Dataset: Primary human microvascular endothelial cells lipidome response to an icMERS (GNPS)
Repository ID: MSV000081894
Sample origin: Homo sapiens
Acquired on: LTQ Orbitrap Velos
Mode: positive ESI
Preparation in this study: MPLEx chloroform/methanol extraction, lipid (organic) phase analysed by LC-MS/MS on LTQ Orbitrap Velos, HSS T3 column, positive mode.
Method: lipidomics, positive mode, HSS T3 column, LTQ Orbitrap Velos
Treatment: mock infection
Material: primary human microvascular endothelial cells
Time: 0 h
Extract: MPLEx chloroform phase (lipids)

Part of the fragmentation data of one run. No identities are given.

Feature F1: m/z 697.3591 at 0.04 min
mass/charge | abundance
305.251 | 25
323.288 | 100
339.952 | 29
512.473 | 4
589.000 | 5
599.362 | 4
661.655 | 4
678.425 | 4
679.795 | 31
680.420 | 82

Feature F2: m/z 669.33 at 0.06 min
mass/charge | abundance
277.241 | 7
295.251 | 81
339.982 | 23
484.523 | 4
511.251 | 3
516.405 | 3
609.317 | 3
624.749 | 3
650.594 | 7
652.196 | 100

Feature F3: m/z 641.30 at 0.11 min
mass/charge | abundance
248.038 | 5
249.269 | 9
267.228 | 50
339.987 | 28
411.191 | 5
580.988 | 4
595.031 | 4
623.008 | 7
624.239 | 100
625.398 | 4

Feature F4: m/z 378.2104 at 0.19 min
mass/charge | abundance
97.035 | 57
99.098 | 75
112.971 | 100
123.100 | 56
156.970 | 69
248.187 | 85
315.168 | 55
333.141 | 76
360.409 | 86
361.269 | 79

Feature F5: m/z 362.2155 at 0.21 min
mass/charge | abundance
93.065 | 15
97.078 | 22
98.968 | 28
113.066 | 20
114.926 | 21
181.100 | 15
231.972 | 21
316.925 | 17
344.096 | 36
345.147 | 100

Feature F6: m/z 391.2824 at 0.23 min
mass/charge | abundance
70.948 | 22
113.084 | 31
149.022 | 90
166.976 | 29
261.073 | 17
279.211 | 100
327.936 | 11
363.040 | 6
373.328 | 19
374.222 | 8

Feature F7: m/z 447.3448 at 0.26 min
mass/charge | abundance
85.104 | 29
99.120 | 26
141.094 | 92
149.037 | 8
289.102 | 100
307.126 | 24
402.289 | 6
429.164 | 12
430.069 | 9
431.142 | 13

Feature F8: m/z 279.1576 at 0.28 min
mass/charge | abundance
149.039 | 20
166.995 | 4
195.112 | 4
200.923 | 3
203.927 | 3
205.058 | 100
219.203 | 5
243.148 | 4
251.083 | 4
261.278 | 12

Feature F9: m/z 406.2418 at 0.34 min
mass/charge | abundance
99.054 | 21
123.066 | 19
157.083 | 25
276.181 | 100
324.945 | 29
343.156 | 85
346.320 | 25
361.144 | 78
387.750 | 21
388.658 | 67

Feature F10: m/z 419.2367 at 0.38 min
mass/charge | abundance
99.119 | 17
123.092 | 20
167.211 | 17
290.193 | 35
339.288 | 22
341.140 | 18
357.094 | 100
375.185 | 78
402.176 | 58
403.249 | 61

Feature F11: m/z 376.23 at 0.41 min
mass/charge | abundance
99.042 | 18
157.093 | 16
169.161 | 18
241.274 | 13
246.118 | 22
313.173 | 50
331.122 | 60
341.118 | 31
358.191 | 52
359.200 | 100

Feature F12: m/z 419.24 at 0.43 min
mass/charge | abundance
127.148 | 26
195.194 | 25
265.159 | 27
275.160 | 24
354.870 | 29
356.219 | 26
374.098 | 52
376.265 | 24
401.322 | 100
402.271 | 47

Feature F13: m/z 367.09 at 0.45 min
mass/charge | abundance
227.007 | 2
237.102 | 4
293.207 | 3
305.303 | 2
307.109 | 8
308.994 | 100
331.221 | 3
340.003 | 33
349.167 | 25
350.333 | 6

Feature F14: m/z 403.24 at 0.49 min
mass/charge | abundance
123.098 | 44
343.296 | 46
345.397 | 30
357.264 | 54
358.290 | 40
359.150 | 53
366.263 | 51
367.216 | 36
385.448 | 100
386.306 | 63

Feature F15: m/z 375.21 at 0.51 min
mass/charge | abundance
179.006 | 13
270.335 | 29
277.201 | 21
293.277 | 100
302.225 | 46
303.329 | 13
312.309 | 22
340.303 | 24
357.251 | 63
358.232 | 99

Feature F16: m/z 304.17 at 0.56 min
mass/charge | abundance
99.043 | 10
109.026 | 10
123.083 | 10
151.193 | 11
241.095 | 24
258.292 | 13
259.239 | 12
269.243 | 20
286.159 | 16
287.089 | 100

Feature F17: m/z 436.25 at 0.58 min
mass/charge | abundance
111.013 | 37
306.214 | 36
373.175 | 23
376.141 | 20
377.172 | 25
391.312 | 100
392.763 | 26
394.291 | 19
418.230 | 79
419.273 | 42

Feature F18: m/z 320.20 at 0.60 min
mass/charge | abundance
96.999 | 36
99.088 | 39
159.176 | 18
173.203 | 17
185.091 | 25
257.216 | 27
275.128 | 40
277.131 | 20
285.267 | 35
303.253 | 100

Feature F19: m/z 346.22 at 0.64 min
mass/charge | abundance
97.122 | 10
111.024 | 14
113.148 | 8
171.154 | 10
202.119 | 8
259.127 | 8
283.071 | 14
301.152 | 25
328.333 | 28
329.187 | 100

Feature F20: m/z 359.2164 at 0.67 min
mass/charge | abundance
249.028 | 26
270.993 | 51
298.949 | 48
301.137 | 48
314.260 | 41
315.010 | 25
324.274 | 31
331.210 | 26
341.110 | 100
342.211 | 44

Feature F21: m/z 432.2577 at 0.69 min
mass/charge | abundance
127.066 | 18
275.020 | 15
289.016 | 24
318.986 | 22
321.022 | 26
335.052 | 16
372.943 | 24
389.121 | 22
415.391 | 68
416.383 | 100

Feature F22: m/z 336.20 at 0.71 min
mass/charge | abundance
142.007 | 14
222.218 | 33
261.072 | 43
279.109 | 12
287.939 | 19
291.966 | 11
300.154 | 17
308.849 | 25
318.120 | 100
319.095 | 43

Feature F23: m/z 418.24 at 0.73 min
mass/charge | abundance
125.121 | 13
288.071 | 16
316.334 | 14
341.354 | 16
343.233 | 14
355.300 | 25
373.170 | 59
383.337 | 13
400.079 | 29
401.161 | 100

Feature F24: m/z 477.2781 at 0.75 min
mass/charge | abundance
123.102 | 14
357.225 | 26
389.202 | 22
403.210 | 14
419.203 | 30
432.331 | 17
442.151 | 22
459.100 | 100
460.191 | 70
461.152 | 14

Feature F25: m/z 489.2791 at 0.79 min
mass/charge | abundance
123.054 | 24
272.711 | 27
359.062 | 24
401.132 | 25
445.207 | 39
452.868 | 29
453.522 | 24
470.968 | 29
472.100 | 100
481.345 | 47

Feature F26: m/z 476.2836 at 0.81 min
mass/charge | abundance
115.087 | 8
141.043 | 9
346.304 | 17
395.175 | 9
413.318 | 24
416.206 | 14
431.146 | 14
432.530 | 10
441.188 | 23
459.145 | 100

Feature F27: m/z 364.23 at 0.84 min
mass/charge | abundance
115.133 | 41
123.048 | 22
141.035 | 26
251.150 | 56
285.197 | 19
290.221 | 21
301.162 | 54
318.026 | 19
346.311 | 95
347.109 | 100

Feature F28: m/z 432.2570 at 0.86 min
mass/charge | abundance
99.090 | 11
113.109 | 9
139.128 | 7
167.205 | 7
302.220 | 7
351.128 | 8
369.281 | 19
387.274 | 27
397.161 | 10
415.256 | 100

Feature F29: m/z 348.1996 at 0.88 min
mass/charge | abundance
113.090 | 35
145.158 | 22
169.155 | 36
269.251 | 30
271.112 | 31
285.104 | 74
322.770 | 25
330.332 | 94
331.200 | 100
339.376 | 27

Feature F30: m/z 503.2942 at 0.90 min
mass/charge | abundance
264.234 | 56
281.170 | 57
329.019 | 40
373.240 | 40
405.022 | 43
415.265 | 58
442.976 | 37
459.142 | 40
485.148 | 100
486.227 | 54

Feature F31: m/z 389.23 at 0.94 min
mass/charge | abundance
285.029 | 28
290.932 | 22
315.096 | 24
326.233 | 39
344.656 | 29
353.090 | 18
354.262 | 18
361.189 | 24
371.176 | 65
372.212 | 100

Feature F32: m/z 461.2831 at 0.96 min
mass/charge | abundance
85.086 | 61
155.193 | 62
288.327 | 56
289.185 | 88
302.907 | 66
398.314 | 85
403.281 | 43
416.252 | 70
443.079 | 100
444.210 | 100

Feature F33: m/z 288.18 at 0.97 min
mass/charge | abundance
97.064 | 5
103.869 | 4
106.086 | 100
126.859 | 6
227.200 | 34
257.246 | 4

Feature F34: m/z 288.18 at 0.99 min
mass/charge | abundance
106.113 | 100
111.142 | 16
123.163 | 19
211.061 | 7
225.195 | 13
227.216 | 33
243.268 | 11
260.210 | 9
270.226 | 25
271.170 | 75

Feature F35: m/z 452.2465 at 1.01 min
mass/charge | abundance
97.087 | 32
115.128 | 31
123.159 | 50
169.070 | 41
365.167 | 40
393.165 | 36
407.368 | 74
434.413 | 100
435.295 | 54
443.785 | 40

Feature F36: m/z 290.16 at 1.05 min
mass/charge | abundance
111.121 | 4
125.069 | 4
169.088 | 10
185.162 | 6
192.124 | 4
213.141 | 5
227.239 | 16
255.090 | 10
272.152 | 12
273.175 | 100

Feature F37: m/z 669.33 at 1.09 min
mass/charge | abundance
295.219 | 56
339.911 | 21
453.154 | 8
484.531 | 10
495.354 | 5
516.155 | 6
539.518 | 5
581.337 | 5
651.267 | 29
652.288 | 100

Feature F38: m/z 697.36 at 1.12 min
mass/charge | abundance
303.185 | 10
323.309 | 100
340.014 | 27
481.307 | 16
512.499 | 13
599.426 | 18
637.276 | 11
652.577 | 12
679.590 | 35
680.453 | 75

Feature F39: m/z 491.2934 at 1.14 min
mass/charge | abundance
403.334 | 23
407.487 | 18
428.054 | 16
431.057 | 27
433.235 | 15
435.520 | 18
457.369 | 16
463.034 | 18
473.191 | 100
474.324 | 47

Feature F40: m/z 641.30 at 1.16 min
mass/charge | abundance
335.123 | 15
339.377 | 13
340.158 | 10
413.837 | 9
456.414 | 12
498.018 | 9
543.135 | 22
583.177 | 9
623.364 | 14
624.431 | 100

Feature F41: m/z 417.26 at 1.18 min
mass/charge | abundance
277.257 | 27
314.892 | 15
319.014 | 32
329.373 | 17
354.284 | 23
357.030 | 20
371.363 | 20
374.124 | 21
399.121 | 100
400.273 | 61

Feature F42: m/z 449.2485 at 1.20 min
mass/charge | abundance
99.101 | 25
111.135 | 20
113.072 | 20
157.189 | 25
387.221 | 47
405.179 | 28
406.968 | 23
415.131 | 35
432.172 | 100
433.186 | 59

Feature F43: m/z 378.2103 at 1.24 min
mass/charge | abundance
99.078 | 54
101.107 | 37
113.104 | 100
115.114 | 47
141.187 | 45
248.113 | 43
315.233 | 57
343.248 | 48
360.292 | 66
361.301 | 99

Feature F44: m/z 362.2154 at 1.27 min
mass/charge | abundance
99.011 | 29
111.041 | 15
113.121 | 21
127.104 | 14
157.111 | 18
232.154 | 14
287.871 | 22
299.343 | 44
317.152 | 57
345.230 | 100

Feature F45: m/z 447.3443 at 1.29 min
mass/charge | abundance
85.104 | 21
141.129 | 97
289.214 | 100
307.186 | 31
365.940 | 8
387.151 | 4
402.703 | 6
429.129 | 16
430.167 | 19
431.108 | 11

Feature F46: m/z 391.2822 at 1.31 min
mass/charge | abundance
71.080 | 15
113.117 | 25
148.939 | 97
167.076 | 15
260.906 | 26
279.145 | 100
279.784 | 5
328.197 | 9
373.108 | 14
374.189 | 15

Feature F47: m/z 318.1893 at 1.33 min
mass/charge | abundance
95.120 | 9
99.076 | 16
111.029 | 9
113.090 | 13
125.164 | 9
157.117 | 24
243.071 | 10
273.181 | 14
283.210 | 17
301.095 | 100

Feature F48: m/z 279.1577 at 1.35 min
mass/charge | abundance
123.095 | 2
137.155 | 2
149.102 | 21
167.024 | 5
205.042 | 100
221.232 | 6
233.198 | 4
243.242 | 7
261.199 | 28
262.182 | 4

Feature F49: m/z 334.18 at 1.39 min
mass/charge | abundance
97.128 | 33
113.100 | 17
115.094 | 28
153.118 | 22
171.053 | 30
204.191 | 30
289.159 | 45
299.091 | 23
316.251 | 79
317.220 | 100

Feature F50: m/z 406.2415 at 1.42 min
mass/charge | abundance
99.114 | 25
113.095 | 22
125.119 | 26
276.231 | 58
343.205 | 28
346.071 | 22
361.026 | 22
371.213 | 41
388.362 | 57
389.221 | 100

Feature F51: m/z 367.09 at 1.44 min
mass/charge | abundance
181.147 | 5
237.238 | 7
265.254 | 6
279.256 | 5
307.264 | 8
309.006 | 100
321.259 | 6
340.031 | 32
349.281 | 36
350.421 | 7

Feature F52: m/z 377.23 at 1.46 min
mass/charge | abundance
158.056 | 18
203.026 | 15
305.136 | 13
314.312 | 15
317.016 | 24
331.321 | 34
332.269 | 16
342.256 | 34
359.217 | 100
360.215 | 49

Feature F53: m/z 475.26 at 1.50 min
mass/charge | abundance
331.887 | 27
345.257 | 28
355.086 | 18
363.053 | 20
369.278 | 19
412.358 | 34
419.340 | 100
431.022 | 20
457.229 | 66
458.330 | 82

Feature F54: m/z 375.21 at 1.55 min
mass/charge | abundance
270.274 | 15
277.016 | 15
312.286 | 18
317.350 | 30
329.881 | 28
331.209 | 41
340.237 | 14
357.280 | 100
358.309 | 22
359.317 | 15

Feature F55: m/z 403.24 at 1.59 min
mass/charge | abundance
212.086 | 24
255.201 | 23
283.088 | 22
289.139 | 27
340.238 | 26
358.989 | 31
367.341 | 27
385.204 | 100
386.325 | 65
387.171 | 23

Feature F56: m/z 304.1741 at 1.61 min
mass/charge | abundance
99.065 | 11
139.039 | 8
153.130 | 10
241.187 | 9
244.257 | 6
259.273 | 10
269.200 | 14
286.336 | 20
287.075 | 100
287.737 | 7

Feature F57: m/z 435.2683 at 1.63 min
mass/charge | abundance
181.057 | 15
306.230 | 27
348.363 | 17
362.243 | 25
373.258 | 29
375.372 | 16
391.214 | 100
392.265 | 18
418.261 | 55
419.215 | 90

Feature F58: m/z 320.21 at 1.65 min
mass/charge | abundance
97.104 | 30
101.100 | 15
159.140 | 16
183.232 | 17
257.124 | 31
261.237 | 35
275.113 | 40
285.185 | 33
302.677 | 66
303.286 | 100

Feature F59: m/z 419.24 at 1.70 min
mass/charge | abundance
135.102 | 18
149.060 | 23
275.191 | 62
293.277 | 21
359.111 | 36
374.280 | 28
375.214 | 19
384.212 | 23
401.111 | 100
402.200 | 85

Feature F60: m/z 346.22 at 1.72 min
mass/charge | abundance
97.056 | 8
99.068 | 12
125.161 | 8
205.179 | 10
212.231 | 8
256.972 | 8
283.147 | 29
301.178 | 54
311.098 | 42
329.285 | 100

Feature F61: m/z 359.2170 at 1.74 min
mass/charge | abundance
125.139 | 14
231.184 | 26
251.135 | 13
261.118 | 37
271.775 | 13
299.207 | 52
314.388 | 39
317.387 | 20
341.231 | 100
342.400 | 52

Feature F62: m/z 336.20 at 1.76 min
mass/charge | abundance
152.038 | 12
162.130 | 13
164.168 | 13
168.193 | 16
201.107 | 14
210.187 | 14
285.272 | 18
300.356 | 21
318.371 | 100
319.372 | 82

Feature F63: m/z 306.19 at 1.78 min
mass/charge | abundance
113.106 | 10
197.165 | 11
219.260 | 11
221.273 | 11
243.218 | 27
261.312 | 10
262.173 | 10
263.176 | 11
288.065 | 36
289.174 | 100

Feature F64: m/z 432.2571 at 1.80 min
mass/charge | abundance
111.106 | 12
304.112 | 11
346.365 | 19
353.177 | 11
371.227 | 17
374.336 | 12
389.317 | 45
399.288 | 19
416.397 | 44
417.246 | 100

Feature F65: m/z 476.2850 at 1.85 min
mass/charge | abundance
277.336 | 16
290.154 | 17
345.802 | 16
347.313 | 24
403.267 | 16
417.281 | 21
434.018 | 18
442.036 | 19
459.200 | 75
460.218 | 100

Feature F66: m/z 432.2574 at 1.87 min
mass/charge | abundance
99.033 | 43
169.115 | 33
275.176 | 59
289.186 | 47
320.922 | 32
335.058 | 29
373.041 | 48
388.232 | 62
415.206 | 84
416.248 | 100

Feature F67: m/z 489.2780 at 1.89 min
mass/charge | abundance
245.092 | 18
369.076 | 31
391.198 | 20
397.263 | 17
401.163 | 36
433.145 | 27
454.186 | 20
471.185 | 100
472.186 | 63
480.858 | 22

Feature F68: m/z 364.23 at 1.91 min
mass/charge | abundance
115.147 | 59
123.103 | 56
157.151 | 27
169.149 | 25
203.199 | 29
251.203 | 38
328.301 | 25
336.250 | 24
346.272 | 68
347.006 | 100

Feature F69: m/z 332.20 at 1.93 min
mass/charge | abundance
123.054 | 8
157.167 | 6
185.239 | 12
213.229 | 6
255.031 | 9
269.187 | 24
287.260 | 27
297.263 | 13
314.347 | 12
315.252 | 100

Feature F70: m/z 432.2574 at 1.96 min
mass/charge | abundance
113.054 | 9
123.067 | 12
125.113 | 11
171.077 | 12
329.302 | 10
369.184 | 29
387.160 | 42
397.361 | 22
414.235 | 17
415.305 | 100

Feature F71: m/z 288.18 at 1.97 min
mass/charge | abundance
106.086 | 100
117.999 | 5
227.200 | 46
263.279 | 5
281.836 | 6
285.833 | 6

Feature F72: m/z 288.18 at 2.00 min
mass/charge | abundance
106.107 | 100
113.127 | 7
123.111 | 17
153.180 | 10
227.179 | 22
229.034 | 7
235.197 | 7
243.110 | 13
253.085 | 13
271.151 | 81

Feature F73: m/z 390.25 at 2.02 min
mass/charge | abundance
260.180 | 21
327.188 | 43
330.285 | 13
331.174 | 12
345.046 | 26
346.048 | 12
355.293 | 26
372.276 | 34
373.194 | 100
381.949 | 12

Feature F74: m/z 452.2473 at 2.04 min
mass/charge | abundance
95.110 | 23
111.114 | 26
113.091 | 38
157.119 | 24
354.224 | 23
393.061 | 28
408.265 | 24
417.280 | 34
434.305 | 100
435.314 | 44

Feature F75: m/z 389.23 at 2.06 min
mass/charge | abundance
269.236 | 21
295.178 | 16
326.333 | 29
327.184 | 21
329.088 | 29
331.273 | 15
343.999 | 55
345.021 | 19
371.178 | 100
372.368 | 61

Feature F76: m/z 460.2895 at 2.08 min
mass/charge | abundance
99.109 | 27
155.098 | 35
255.095 | 25
289.226 | 65
303.148 | 96
398.140 | 43
401.325 | 28
426.299 | 30
442.924 | 100
444.261 | 96

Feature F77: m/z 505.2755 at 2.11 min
mass/charge | abundance
123.063 | 23
287.152 | 24
376.353 | 32
420.906 | 27
443.120 | 30
446.031 | 34
471.238 | 93
487.751 | 61
488.377 | 52
489.242 | 100

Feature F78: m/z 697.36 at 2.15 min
mass/charge | abundance
305.351 | 30
323.391 | 100
340.166 | 46
441.272 | 15
597.162 | 14
635.191 | 14
653.795 | 17
678.606 | 30
679.614 | 56
680.435 | 82

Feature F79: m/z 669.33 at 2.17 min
mass/charge | abundance
295.276 | 100
340.029 | 9
367.412 | 9
368.408 | 7
571.216 | 7
609.118 | 11
618.862 | 6
651.062 | 26
652.352 | 79
661.120 | 6

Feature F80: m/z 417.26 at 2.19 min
mass/charge | abundance
287.197 | 17
319.130 | 19
329.110 | 26
354.212 | 26
357.010 | 33
361.224 | 14
373.143 | 21
382.187 | 16
399.136 | 100
400.301 | 73

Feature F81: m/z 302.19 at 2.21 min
mass/charge | abundance
97.121 | 12
157.048 | 9
167.080 | 12
225.206 | 12
227.163 | 18
242.952 | 6
257.284 | 22
267.142 | 12
284.094 | 17
285.267 | 100

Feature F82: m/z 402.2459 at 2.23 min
mass/charge | abundance
123.147 | 11
286.135 | 9
325.291 | 9
339.244 | 30
357.265 | 26
359.060 | 9
367.193 | 17
383.666 | 15
384.327 | 19
385.203 | 100

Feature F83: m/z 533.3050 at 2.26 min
mass/charge | abundance
123.064 | 15
301.116 | 18
361.780 | 17
413.257 | 19
448.988 | 18
470.740 | 32
489.926 | 41
515.471 | 100
516.353 | 28
525.037 | 52

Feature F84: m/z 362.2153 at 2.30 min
mass/charge | abundance
97.047 | 21
113.123 | 17
123.140 | 16
157.110 | 13
172.947 | 16
232.283 | 18
299.317 | 19
317.249 | 36
344.187 | 27
345.073 | 100

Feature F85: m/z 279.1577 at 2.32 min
mass/charge | abundance
97.963 | 9
100.111 | 9
114.903 | 10
122.884 | 9
144.927 | 8
149.023 | 100
151.046 | 9
153.956 | 10
260.858 | 12
279.156 | 35

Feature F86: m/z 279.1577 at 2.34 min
mass/charge | abundance
149.025 | 20
167.076 | 2
205.025 | 100
219.181 | 3
233.234 | 3
243.245 | 7
261.125 | 24

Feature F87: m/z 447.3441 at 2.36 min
mass/charge | abundance
85.100 | 34
141.108 | 89
149.049 | 7
289.154 | 100
307.276 | 39
328.954 | 4
402.202 | 3
429.136 | 21
430.327 | 16
431.195 | 16

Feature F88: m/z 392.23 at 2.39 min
mass/charge | abundance
99.094 | 33
149.025 | 88
150.111 | 42
157.164 | 38
279.240 | 52
280.131 | 71
329.087 | 58
357.234 | 32
374.261 | 100
375.213 | 91

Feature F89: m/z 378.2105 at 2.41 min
mass/charge | abundance
191.246 | 9
248.248 | 9
281.094 | 9
291.096 | 10
316.312 | 8
319.256 | 10
321.294 | 7
343.323 | 14
361.211 | 100
362.317 | 15

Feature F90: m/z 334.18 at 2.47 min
mass/charge | abundance
97.090 | 40
109.073 | 51
113.139 | 100
169.196 | 36
193.169 | 39
204.119 | 37
246.302 | 38
288.698 | 42
316.304 | 75
317.117 | 73

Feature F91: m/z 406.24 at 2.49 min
mass/charge | abundance
97.120 | 26
187.166 | 35
276.184 | 72
332.107 | 21
343.213 | 32
361.170 | 24
363.077 | 19
371.254 | 20
388.158 | 66
389.191 | 100

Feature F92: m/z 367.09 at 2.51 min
mass/charge | abundance
237.206 | 5
279.243 | 6
309.031 | 100
310.378 | 5
321.199 | 6
331.309 | 5
339.178 | 5
340.165 | 43
349.192 | 49
350.134 | 7

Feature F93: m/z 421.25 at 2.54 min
mass/charge | abundance
291.235 | 30
319.159 | 19
323.034 | 33
331.134 | 33
340.089 | 19
358.126 | 19
376.278 | 73
403.177 | 100
404.259 | 57
412.380 | 18

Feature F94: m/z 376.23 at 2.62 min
mass/charge | abundance
99.082 | 18
113.151 | 12
169.141 | 16
246.135 | 13
278.888 | 15
313.242 | 18
331.137 | 22
341.298 | 28
358.380 | 21
359.145 | 100

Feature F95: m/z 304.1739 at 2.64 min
mass/charge | abundance
73.096 | 7
85.071 | 9
169.159 | 8
173.138 | 9
223.085 | 8
224.127 | 8
259.235 | 20
269.073 | 17
286.037 | 34
287.243 | 100

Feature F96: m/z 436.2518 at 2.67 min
mass/charge | abundance
99.130 | 22
373.323 | 19
391.335 | 47
401.236 | 16
404.108 | 11
404.925 | 10
418.282 | 92
419.222 | 100
428.300 | 83
431.985 | 10

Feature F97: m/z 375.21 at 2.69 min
mass/charge | abundance
293.681 | 13
312.208 | 24
329.164 | 16
330.202 | 18
343.194 | 14
357.220 | 100
358.135 | 92
358.991 | 14
366.283 | 28
367.291 | 56

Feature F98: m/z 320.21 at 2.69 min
mass/charge | abundance
91.057 | 14
97.064 | 22
99.043 | 21
113.059 | 21
159.064 | 34
193.032 | 17
236.102 | 100
238.120 | 17
276.169 | 19
302.174 | 34

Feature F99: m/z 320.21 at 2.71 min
mass/charge | abundance
223.147 | 7
236.259 | 8
257.190 | 14
274.307 | 9
275.255 | 13
276.269 | 8
277.181 | 7
285.184 | 25
302.189 | 70
303.161 | 100

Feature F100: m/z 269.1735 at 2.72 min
mass/charge | abundance
109.101 | 38
123.116 | 28
153.090 | 22
163.148 | 39
165.163 | 70
205.158 | 22
209.153 | 100
233.153 | 24
251.163 | 32
269.174 | 58
